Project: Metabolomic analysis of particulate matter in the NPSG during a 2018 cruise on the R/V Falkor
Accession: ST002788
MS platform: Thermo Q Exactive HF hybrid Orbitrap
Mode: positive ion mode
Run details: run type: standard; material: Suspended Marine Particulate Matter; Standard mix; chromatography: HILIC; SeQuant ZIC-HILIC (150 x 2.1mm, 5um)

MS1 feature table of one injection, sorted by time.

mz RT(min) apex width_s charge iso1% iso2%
244.155 10.25 5.3e4 25 - - -
151.098 10.25 4.6e4 5 - - -
210.076 10.27 1.6e5 12 - - -
115.059 10.27 7.2e4 66 - - -
324.202 10.27 6.4e4 62 - - -
196.075 10.27 6.4e4 6 - - -
266.223 10.27 6.2e4 154 - - -
134.999 10.27 5.9e4 40 - - -
288.180 10.27 5.3e4 30 - - -
396.005 10.27 4.4e4 9 - - -
275.135 10.28 2.1e5 18 - - -
138.028 10.28 1.7e5 251 - - -
854.158 10.28 8.3e4 35 - - -
202.040 10.28 7.8e4 13 - - -
340.036 10.28 7.6e4 8 - - -
230.139 10.28 6.9e4 31 - - -
543.942 10.28 6.0e4 78 - - -
824.148 10.28 5.6e4 9 - - -
184.057 10.28 4.7e4 7 - - -
136.022 10.28 4.7e4 24 - - -
236.088 10.30 2.5e5 10 - - -
151.112 10.30 8.0e4 109 - - -
123.007 10.30 7.9e4 31 - - -
227.306 10.30 7.3e4 59 - - -
440.110 10.30 5.6e4 9 - - -
97.001 10.30 5.5e4 8 - - -
98.060 10.30 4.6e4 12 - - -
219.073 10.31 1.5e5 12 - - -
68.050 10.31 1.3e5 11 - - -
93.045 10.31 1.1e5 18 - - -
111.067 10.31 4.8e4 24 - - -
114.055 10.33 1.8e5 12 - - -
95.061 10.33 1.7e5 23 - - -
147.984 10.33 9.6e4 13 - - -
142.048 10.33 6.9e4 26 - - -
202.108 10.33 5.9e4 10 - - -
327.001 10.33 5.8e4 32 - - -
294.155 10.33 5.5e4 17 - - -
172.116 10.33 4.9e4 13 - - -
125.020 10.34 1.8e5 255 - - -
